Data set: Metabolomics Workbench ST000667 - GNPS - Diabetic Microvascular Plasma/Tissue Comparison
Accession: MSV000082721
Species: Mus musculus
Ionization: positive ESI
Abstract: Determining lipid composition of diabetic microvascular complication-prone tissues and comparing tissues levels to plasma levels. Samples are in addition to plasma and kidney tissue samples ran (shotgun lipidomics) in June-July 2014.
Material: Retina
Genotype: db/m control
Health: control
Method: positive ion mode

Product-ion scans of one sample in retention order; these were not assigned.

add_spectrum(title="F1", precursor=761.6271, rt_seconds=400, moz=[86.0981, 125.0003, 184.0735, 184.8499, 184.9627, 185.0760, 496.3382, 497.3419, 578.5192, 759.1447], i=[4, 9, 100, 2, 6, 38, 2, 4, 2, 17])

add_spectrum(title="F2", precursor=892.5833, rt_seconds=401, moz=[184.0732, 751.5624, 834.5987], i=[10, 4, 100])

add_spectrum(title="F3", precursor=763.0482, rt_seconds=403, moz=[86.0984, 125.0005, 184.0741, 185.0770, 186.0782, 760.1303], i=[2, 4, 100, 29, 12, 3])

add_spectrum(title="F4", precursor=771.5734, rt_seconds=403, moz=[184.0737, 185.0795, 577.5150, 599.4963, 630.5425, 723.4833, 760.5804, 761.5805, 762.5908, 764.5921], i=[30, 4, 4, 9, 6, 14, 100, 8, 8, 7])

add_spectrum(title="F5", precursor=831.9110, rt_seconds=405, moz=[124.9986, 184.0739, 483.3811, 504.3405, 689.4424, 786.5793, 786.6070, 787.5912, 810.5989, 811.5976], i=[1, 91, 1, 9, 5, 8, 31, 9, 89, 100])

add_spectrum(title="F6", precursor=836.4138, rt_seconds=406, moz=[86.0973, 124.9998, 184.0733, 185.0763, 186.0774, 651.5324, 833.9193], i=[2, 4, 100, 22, 5, 8, 3])

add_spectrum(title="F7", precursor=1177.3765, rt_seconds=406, moz=[184.0738, 760.5800, 761.6108, 772.5236, 782.5500, 786.6008, 808.5993, 834.6028, 836.6206, 856.5796], i=[15, 100, 9, 8, 10, 32, 10, 81, 11, 8])

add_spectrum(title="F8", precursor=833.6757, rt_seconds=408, moz=[184.0731, 628.5370, 649.5120, 650.5167, 673.5135, 773.5079, 774.5093, 797.5143, 808.5727, 810.5939], i=[10, 7, 17, 74, 6, 12, 100, 7, 5, 30])

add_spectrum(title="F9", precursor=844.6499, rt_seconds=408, moz=[184.0735, 786.5982, 832.5732, 836.6071, 844.6508], i=[12, 100, 1, 1, 17])

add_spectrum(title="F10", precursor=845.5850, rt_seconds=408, moz=[184.0735, 185.0751, 786.5978, 787.6014, 833.5989, 834.5892, 834.6160, 845.5815], i=[13, 2, 11, 100, 1, 1, 1, 1])

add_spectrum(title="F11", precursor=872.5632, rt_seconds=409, moz=[184.0720, 546.3505, 673.5226, 797.4894, 812.4673, 812.4924, 813.4809, 813.6173, 814.6150, 872.5536], i=[5, 7, 6, 4, 4, 4, 12, 14, 54, 100])

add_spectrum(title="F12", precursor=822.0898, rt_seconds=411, moz=[184.0734, 649.5153, 650.5151, 651.5318, 652.5353, 773.5100, 774.5015, 808.5656, 810.5958, 811.5990], i=[36, 27, 8, 17, 40, 18, 10, 7, 100, 75])

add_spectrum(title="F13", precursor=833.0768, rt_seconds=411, moz=[184.0730, 627.5240, 649.5122, 773.5042, 774.5145, 774.5953, 810.5883, 811.6083, 812.5966, 833.0717], i=[9, 6, 100, 80, 6, 23, 6, 11, 6, 7])

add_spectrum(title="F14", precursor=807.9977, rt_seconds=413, moz=[184.0730, 341.3037, 354.2850, 385.2790, 651.5283, 652.5291, 652.8305, 749.5835, 786.6134, 787.5959], i=[20, 10, 8, 8, 65, 40, 5, 100, 9, 20])

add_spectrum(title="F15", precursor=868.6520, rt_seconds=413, moz=[184.0733, 727.5623, 810.5961, 868.6481], i=[10, 2, 100, 16])

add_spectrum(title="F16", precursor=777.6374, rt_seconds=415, moz=[184.0744, 185.0769, 361.2725, 362.2773, 387.2943, 414.3122, 416.2923, 636.5341, 718.5667, 719.5730], i=[33, 5, 8, 6, 3, 5, 5, 10, 7, 100])

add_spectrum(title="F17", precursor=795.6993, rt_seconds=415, moz=[184.0731, 651.5337, 652.5352, 653.5377, 654.5422], i=[1, 1, 21, 21, 100])

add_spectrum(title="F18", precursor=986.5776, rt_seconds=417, moz=[195.0368, 341.3052, 651.5318, 792.5501, 803.5714, 969.6078, 983.3883, 986.5761], i=[10, 1, 85, 93, 1, 1, 2, 100])

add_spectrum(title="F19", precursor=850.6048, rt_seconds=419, moz=[184.0726, 185.0751, 551.4968, 577.5127, 651.5312, 768.5721, 790.5212, 791.4924, 792.5479, 850.6095], i=[7, 2, 1, 2, 19, 2, 1, 1, 20, 100])

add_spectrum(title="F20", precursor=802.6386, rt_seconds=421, moz=[184.0729, 603.5321, 744.5871, 802.6335], i=[14, 1, 100, 20])

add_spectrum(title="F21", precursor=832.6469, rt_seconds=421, moz=[184.0729, 649.5012, 773.4943, 773.5139, 774.5972, 789.4775, 832.6448], i=[12, 1, 1, 1, 100, 2, 19])

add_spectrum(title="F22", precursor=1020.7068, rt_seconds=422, moz=[184.0740, 195.0388, 627.5303, 768.5534, 826.6029, 962.5562, 962.5905, 962.6620, 1020.7133], i=[4, 1, 30, 41, 62, 4, 6, 100, 20])

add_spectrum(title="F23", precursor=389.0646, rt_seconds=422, moz=[116.9688, 134.9796, 152.9891, 195.0359, 329.0081, 371.0556, 389.0655], i=[34, 4, 2, 100, 2, 17, 9])

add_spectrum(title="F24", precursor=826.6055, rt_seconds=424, moz=[59.0634, 341.3036, 627.5304, 766.5073, 766.5722, 766.6447, 768.5474, 784.5660, 790.4933, 826.6012], i=[1, 3, 53, 4, 3, 2, 41, 1, 2, 100])

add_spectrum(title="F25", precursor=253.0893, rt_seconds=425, moz=[59.0634, 88.9359, 114.9536, 116.9684, 134.9788, 152.9882, 177.0282, 195.0362, 253.0894], i=[38, 2, 3, 76, 7, 3, 1, 100, 11])

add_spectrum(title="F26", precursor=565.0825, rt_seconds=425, moz=[195.0362, 250.2517, 262.2526, 280.2633, 310.9948, 329.0075, 371.0537, 528.5112, 546.5235, 565.0800], i=[20, 7, 79, 10, 4, 11, 78, 9, 100, 8])

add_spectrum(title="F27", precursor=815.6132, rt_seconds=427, moz=[184.0722, 186.0784, 630.5294, 630.5504, 674.5202, 772.4912, 784.5053, 786.5859, 790.5610, 815.6182], i=[9, 3, 4, 20, 6, 4, 5, 5, 6, 100])

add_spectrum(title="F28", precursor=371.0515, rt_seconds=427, moz=[116.9704, 195.0332, 195.0586, 329.0031], i=[16, 100, 7, 35])

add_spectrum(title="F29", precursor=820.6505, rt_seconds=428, moz=[184.0740, 762.5991, 820.6517], i=[12, 100, 14])

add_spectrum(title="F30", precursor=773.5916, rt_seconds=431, moz=[146.9812, 184.0722, 579.5287, 601.5043, 630.5566, 631.5461, 632.5626, 725.5070, 762.5978, 773.5844], i=[3, 16, 5, 11, 3, 5, 18, 17, 100, 30])

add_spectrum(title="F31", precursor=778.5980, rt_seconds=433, moz=[385.2737, 386.2769, 387.2801, 389.3040, 390.2760, 392.2907, 393.2953, 394.2969, 636.5427, 637.5527], i=[20, 34, 24, 8, 3, 11, 15, 8, 3, 100])

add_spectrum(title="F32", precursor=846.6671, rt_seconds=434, moz=[184.0735, 788.6127, 846.6658], i=[11, 100, 13])

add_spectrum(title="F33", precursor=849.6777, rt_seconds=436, moz=[184.0739, 185.0767, 186.0777, 790.6216, 791.6241, 811.5939, 849.6721], i=[9, 3, 2, 18, 100, 1, 20])

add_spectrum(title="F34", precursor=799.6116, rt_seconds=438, moz=[184.0741, 217.0177, 253.0887, 605.5447, 627.5276, 658.5825, 751.5190, 788.6134, 790.6254, 799.6070], i=[16, 3, 5, 4, 8, 2, 17, 100, 5, 24])

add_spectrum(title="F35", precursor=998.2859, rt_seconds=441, moz=[281.0488, 341.0175, 355.0707, 371.0972, 415.0521, 429.0823, 445.1155, 503.1063, 963.2664, 998.2901], i=[5, 6, 18, 28, 4, 17, 20, 8, 10, 100])

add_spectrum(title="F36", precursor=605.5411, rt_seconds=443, moz=[59.0634, 217.0174, 265.2531, 271.2018, 279.1183, 297.1221, 335.1740, 411.0436, 550.6194, 605.5469], i=[3, 17, 3, 2, 5, 2, 5, 14, 2, 100])

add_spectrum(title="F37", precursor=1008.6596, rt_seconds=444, moz=[184.0693, 814.6319, 814.7205, 835.6606, 946.5086, 948.5114, 955.5209, 964.4622, 991.6801, 1008.6594], i=[4, 100, 4, 37, 3, 11, 3, 2, 3, 38])

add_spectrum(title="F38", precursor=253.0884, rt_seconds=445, moz=[59.0632, 88.9382, 114.9512, 116.9687, 134.9786, 152.9885, 195.0363, 253.0889], i=[40, 3, 2, 72, 7, 3, 100, 12])

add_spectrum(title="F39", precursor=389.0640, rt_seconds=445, moz=[116.9688, 134.9799, 152.9892, 195.0357, 220.9695, 371.0542, 389.0640], i=[38, 4, 2, 100, 1, 22, 7])

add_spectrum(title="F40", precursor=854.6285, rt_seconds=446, moz=[655.5374, 655.5613, 671.6161, 791.5262, 794.5405, 794.6012, 795.5963, 795.6172, 796.5690, 796.5991], i=[14, 97, 48, 100, 19, 14, 36, 22, 22, 57])

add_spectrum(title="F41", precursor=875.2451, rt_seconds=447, moz=[59.0612, 575.5056, 576.5195, 577.5143, 601.5185, 688.6216, 689.6543, 790.5395, 816.6296, 875.2355], i=[9, 44, 21, 32, 48, 8, 18, 8, 28, 100])

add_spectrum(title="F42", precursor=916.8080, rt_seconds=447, moz=[59.0633, 184.0723, 548.2720, 722.5255, 796.4750, 829.5578, 829.5721, 830.5238, 839.4628, 916.8089], i=[7, 18, 8, 4, 4, 4, 9, 10, 5, 100])

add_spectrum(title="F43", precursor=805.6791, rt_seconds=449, moz=[184.0733, 392.2945, 393.2935, 413.3038, 414.3072, 537.3118, 664.5706, 747.5864, 787.5788, 805.6741], i=[25, 7, 5, 12, 16, 1, 9, 1, 1, 100])

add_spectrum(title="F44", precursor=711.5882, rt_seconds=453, moz=[59.0607, 59.0647, 711.5876], i=[9, 8, 100])

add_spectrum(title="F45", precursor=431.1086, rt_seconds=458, moz=[116.9673, 134.9720, 152.9910, 195.0353, 195.0658, 237.0816, 431.1033], i=[30, 2, 4, 70, 1, 100, 11])

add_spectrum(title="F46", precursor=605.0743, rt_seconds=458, moz=[217.0170, 411.0161, 411.0456, 531.4892, 605.0717], i=[100, 2, 69, 7, 18])

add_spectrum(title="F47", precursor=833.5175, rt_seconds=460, moz=[195.0353, 217.0177, 281.0519, 389.3097, 392.2940, 639.4941, 639.5575, 710.4886, 773.5283, 774.5119], i=[1, 11, 2, 9, 2, 100, 3, 3, 2, 3])

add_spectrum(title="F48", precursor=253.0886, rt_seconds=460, moz=[59.0638, 88.9369, 114.9526, 116.9683, 134.9791, 152.9907, 195.0362, 253.0909], i=[37, 3, 3, 80, 5, 3, 100, 11])

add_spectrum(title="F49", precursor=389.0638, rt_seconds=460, moz=[116.9682, 134.9785, 152.9908, 195.0358, 329.0066, 371.0526, 389.0687], i=[29, 4, 2, 100, 2, 18, 7])

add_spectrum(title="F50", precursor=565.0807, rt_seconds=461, moz=[116.9699, 152.9923, 195.0352, 268.9520, 294.9954, 310.9973, 329.0063, 353.0460, 371.0544, 565.0782], i=[3, 2, 22, 4, 2, 9, 17, 3, 100, 7])

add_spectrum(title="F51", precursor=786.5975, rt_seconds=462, moz=[123.0911, 184.0716, 195.0377, 592.5365, 643.5870, 644.6185, 645.5746, 645.5967, 743.5562, 786.5926], i=[5, 12, 10, 5, 3, 3, 6, 9, 9, 100])

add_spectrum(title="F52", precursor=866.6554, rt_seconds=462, moz=[184.0746, 526.2453, 681.5511, 725.5272, 771.3090, 806.4625, 806.5435, 866.6545], i=[10, 1, 1, 1, 4, 5, 4, 100])

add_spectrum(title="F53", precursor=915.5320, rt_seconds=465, moz=[59.0634, 177.0328, 195.0373, 253.0896, 721.5026, 775.5351, 857.4732, 857.4962, 915.5257], i=[5, 1, 11, 34, 100, 2, 2, 4, 19])

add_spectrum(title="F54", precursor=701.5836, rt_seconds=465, moz=[59.0637, 428.3039, 507.2719, 524.4690, 538.4982, 603.5178, 684.5029], i=[100, 16, 9, 44, 9, 38, 20])

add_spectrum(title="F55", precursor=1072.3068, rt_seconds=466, moz=[281.0484, 341.0142, 355.0663, 371.1021, 429.0872, 445.1170, 503.1028, 1037.2404, 1037.2743, 1072.2990], i=[5, 3, 15, 16, 12, 12, 4, 2, 5, 100])

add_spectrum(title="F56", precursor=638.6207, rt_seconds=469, moz=[59.0636, 311.2982, 314.2802, 315.2795, 364.2982, 365.2952, 603.5269, 620.6094, 621.3057, 621.5358], i=[24, 11, 21, 19, 19, 18, 100, 10, 11, 43])

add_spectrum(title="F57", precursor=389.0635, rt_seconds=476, moz=[116.9683, 134.9788, 152.9895, 195.0358, 329.0050, 371.0538, 389.0643], i=[26, 4, 2, 100, 2, 22, 8])

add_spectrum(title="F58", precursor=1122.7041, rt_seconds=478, moz=[591.4865, 623.5051, 857.6404, 928.4366, 928.4562, 981.6345, 1040.7018, 1042.7294, 1091.6783, 1122.7072], i=[2, 8, 4, 7, 2, 12, 100, 2, 1, 79])

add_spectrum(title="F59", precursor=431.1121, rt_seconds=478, moz=[116.9687, 134.9812, 195.0357, 237.0841, 237.1111, 412.9278, 431.1112], i=[26, 2, 75, 100, 2, 1, 8])

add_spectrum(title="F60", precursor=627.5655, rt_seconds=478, moz=[59.0628, 239.0099, 311.2171, 627.5606], i=[32, 8, 7, 100])

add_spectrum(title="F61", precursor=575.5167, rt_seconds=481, moz=[59.0646, 321.0952, 575.5175], i=[23, 12, 100])

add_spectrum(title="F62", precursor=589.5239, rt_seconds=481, moz=[59.0637, 195.0343, 395.0627, 516.4888, 572.4556, 589.5298], i=[27, 3, 25, 19, 15, 100])

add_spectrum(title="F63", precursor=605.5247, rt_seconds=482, moz=[59.0632, 217.0177, 263.1723, 411.0500], i=[20, 100, 3, 85])

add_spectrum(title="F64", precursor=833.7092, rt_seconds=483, moz=[184.0719, 265.2737, 341.3130, 414.3161, 622.8454, 746.4583, 773.4348, 773.4641, 773.4994, 833.7022], i=[19, 1, 1, 4, 1, 1, 2, 1, 3, 100])

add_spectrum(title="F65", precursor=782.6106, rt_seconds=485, moz=[95.0873, 184.0768, 363.2910, 391.3174, 392.2904, 618.5251, 641.5699, 723.4987, 782.6122], i=[7, 59, 26, 100, 36, 34, 47, 19, 69])

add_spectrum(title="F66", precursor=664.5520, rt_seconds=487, moz=[270.2281, 288.2394, 341.3055, 342.3086, 343.3103, 362.2774, 363.2794, 529.4640, 629.5390, 647.5511], i=[14, 19, 62, 100, 59, 22, 18, 16, 39, 76])

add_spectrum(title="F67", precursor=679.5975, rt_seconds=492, moz=[59.0622, 60.0652, 111.0828, 262.2465], i=[100, 14, 3, 4])

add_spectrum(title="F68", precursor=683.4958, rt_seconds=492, moz=[195.0348, 237.0780, 431.1034, 666.4516, 666.4760, 683.4983], i=[1, 1, 2, 4, 20, 100])

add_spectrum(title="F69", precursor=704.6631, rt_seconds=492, moz=[59.0627, 60.0653, 262.2528, 265.2548, 419.2537, 447.1126, 589.5594, 628.5981, 646.5886, 704.6620], i=[15, 1, 1, 1, 1, 1, 1, 3, 1, 100])

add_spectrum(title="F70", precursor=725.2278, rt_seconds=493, moz=[59.0628, 195.0350, 664.9769, 725.2254], i=[13, 11, 2, 100])

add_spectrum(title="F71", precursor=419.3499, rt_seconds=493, moz=[57.0734, 71.0869, 107.0498, 121.0670, 149.0210, 149.0616, 167.0358, 167.0712, 298.9483, 314.9886], i=[4, 12, 100, 18, 29, 59, 15, 52, 10, 7])

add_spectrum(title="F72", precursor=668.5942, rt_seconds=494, moz=[60.0473, 237.0807, 666.4158, 668.5851], i=[2, 2, 2, 100])

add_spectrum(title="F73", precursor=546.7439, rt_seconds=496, moz=[161.0941, 205.0878, 219.1769, 220.1047, 261.1439, 276.1738, 473.3864, 473.4015, 487.4563, 529.4597], i=[7, 4, 15, 4, 9, 21, 6, 9, 17, 100])

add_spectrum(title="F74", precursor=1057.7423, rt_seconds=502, moz=[184.0729, 863.7028, 885.6722, 999.7775, 1009.6602, 1045.7419, 1046.7561, 1047.7511, 1048.7625, 1057.7455], i=[6, 2, 7, 2, 9, 3, 100, 3, 4, 14])

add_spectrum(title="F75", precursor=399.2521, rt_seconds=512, moz=[59.0648, 216.9520, 217.0245, 274.9639, 299.1548, 299.1829, 324.9961, 338.9583, 338.9748, 399.2509], i=[20, 7, 6, 5, 11, 8, 11, 14, 19, 100])

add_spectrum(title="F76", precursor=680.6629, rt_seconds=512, moz=[59.0628, 381.2919, 439.2048, 495.2649, 551.3237, 604.6104, 607.3909, 663.4525, 678.4695, 680.6643], i=[13, 1, 4, 8, 11, 6, 13, 49, 2, 100])

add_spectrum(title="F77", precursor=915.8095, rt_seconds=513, moz=[59.0622, 217.0175, 253.0894, 721.5032, 721.5344, 721.6378, 853.5861, 855.5272, 857.7083, 915.8085], i=[8, 2, 8, 15, 5, 8, 1, 4, 2, 100])

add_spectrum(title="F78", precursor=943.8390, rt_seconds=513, moz=[59.0629, 59.0719, 195.0338, 713.8941, 839.4669, 883.5764, 943.8492], i=[9, 2, 5, 1, 2, 5, 100])

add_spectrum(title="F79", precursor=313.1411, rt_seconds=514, moz=[62.9824, 91.0556, 105.0292, 149.0230, 205.0868, 226.9886, 231.0784, 269.0329, 277.9955, 313.1410], i=[5, 100, 9, 100, 20, 17, 6, 8, 3, 17])

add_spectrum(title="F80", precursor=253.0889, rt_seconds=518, moz=[59.0632, 88.9370, 114.9527, 116.9682, 134.9788, 152.9883, 195.0358, 253.0888], i=[41, 3, 3, 72, 6, 3, 100, 13])

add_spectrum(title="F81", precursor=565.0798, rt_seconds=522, moz=[116.9684, 195.0354, 268.9488, 295.0043, 310.9982, 329.0058, 353.0439, 371.0518, 565.0811], i=[2, 23, 3, 1, 6, 14, 3, 100, 7])

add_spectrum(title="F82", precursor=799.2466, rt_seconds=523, moz=[59.0631, 217.0158, 393.0369, 411.0453, 587.0616, 605.0718, 799.2460], i=[1, 65, 3, 100, 3, 33, 22])

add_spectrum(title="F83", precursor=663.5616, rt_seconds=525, moz=[59.0629, 195.0412, 439.2052, 439.2297, 454.9987, 495.2635, 551.3251, 607.3854, 607.4163, 663.5635], i=[25, 2, 8, 2, 3, 30, 21, 28, 3, 100])

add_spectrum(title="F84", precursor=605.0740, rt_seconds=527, moz=[217.0177, 235.0277, 393.0462, 411.0456, 518.9874, 542.8254, 544.9158, 605.0767], i=[100, 1, 1, 91, 2, 2, 3, 12])

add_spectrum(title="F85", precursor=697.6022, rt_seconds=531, moz=[59.0629, 474.4134, 503.4431, 577.5202, 599.5131, 600.4776, 618.9951, 637.2631, 637.3101, 697.6048], i=[17, 1, 2, 5, 3, 2, 1, 1, 1, 100])

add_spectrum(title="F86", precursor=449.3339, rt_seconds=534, moz=[59.0628, 195.0360, 196.0400, 197.0403, 239.0033, 255.0880, 278.9858, 318.9810, 361.0290, 449.3391], i=[89, 30, 10, 8, 8, 11, 15, 8, 9, 100])

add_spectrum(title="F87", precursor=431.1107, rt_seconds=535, moz=[116.9679, 134.9790, 152.9899, 177.0264, 195.0361, 237.0831, 431.1084], i=[19, 3, 2, 1, 71, 100, 7])

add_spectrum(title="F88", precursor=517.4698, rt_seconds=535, moz=[59.0631, 123.1158, 195.0372, 217.0149, 396.8371, 444.3719, 457.2911, 480.9272, 480.9451, 517.4711], i=[1, 9, 1, 2, 1, 1, 3, 1, 2, 100])

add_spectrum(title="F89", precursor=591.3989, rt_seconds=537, moz=[59.0634, 237.0901, 426.9942, 429.0962, 445.0131, 448.9949, 530.9924, 531.2105, 533.3503, 591.3989], i=[10, 7, 8, 6, 6, 16, 31, 7, 100, 42])

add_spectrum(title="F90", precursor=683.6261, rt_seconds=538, moz=[59.0634, 383.3102, 384.3134, 410.3360, 489.3080, 578.5279, 623.3492, 665.6661, 666.4685, 683.6245], i=[15, 7, 8, 6, 7, 11, 5, 11, 9, 100])

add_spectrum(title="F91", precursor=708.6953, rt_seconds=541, moz=[59.0628, 409.3285, 411.3427, 435.3454, 437.3766, 575.5238, 603.5422, 632.6314, 691.7241, 708.6933], i=[12, 9, 2, 2, 2, 1, 5, 4, 2, 100])

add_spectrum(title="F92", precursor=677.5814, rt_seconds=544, moz=[59.0635, 128.9560, 302.9203, 512.9158, 617.1746, 617.2024, 633.3026, 642.5538, 660.6044, 677.5854], i=[16, 1, 2, 3, 3, 6, 3, 7, 4, 100])

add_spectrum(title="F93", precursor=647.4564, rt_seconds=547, moz=[217.0145, 217.0397, 259.0650, 291.1142, 347.1806, 411.0443, 441.2910, 452.9777, 453.0906, 647.4568], i=[6, 1, 13, 1, 2, 3, 5, 2, 14, 100])

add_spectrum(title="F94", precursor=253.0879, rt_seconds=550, moz=[59.0634, 88.9369, 114.9535, 116.9687, 134.9789, 152.9888, 195.0367, 253.0890], i=[42, 3, 3, 79, 7, 3, 100, 12])

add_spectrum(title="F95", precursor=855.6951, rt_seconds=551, moz=[59.0623, 59.0753, 217.0153, 323.2946, 661.5037, 661.5400, 795.4728, 838.6650, 855.7028], i=[6, 1, 2, 1, 2, 2, 4, 3, 100])

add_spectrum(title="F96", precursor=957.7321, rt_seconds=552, moz=[59.0625, 237.0899, 295.1357, 763.6238, 870.5082, 895.4286, 897.6768, 913.5418, 927.4238, 957.7305], i=[4, 3, 3, 3, 2, 4, 2, 2, 4, 100])

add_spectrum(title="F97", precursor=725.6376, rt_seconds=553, moz=[59.0629, 195.0368, 411.0481, 531.2922, 531.4860, 605.5522, 627.5314, 627.5497, 628.5004, 725.6390], i=[49, 2, 2, 2, 3, 1, 5, 1, 1, 100])

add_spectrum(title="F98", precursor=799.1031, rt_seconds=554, moz=[217.0174, 393.0381, 411.0453, 587.0627, 605.0724, 781.0822, 799.1021], i=[54, 2, 100, 3, 29, 1, 15])

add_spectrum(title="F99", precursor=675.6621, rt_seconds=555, moz=[360.3513, 640.6254, 658.6365, 675.6629], i=[73, 100, 3, 21])

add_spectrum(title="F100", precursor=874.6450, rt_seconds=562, moz=[217.0182, 545.5049, 680.6210, 689.6376, 874.6459], i=[44, 3, 100, 9, 84])
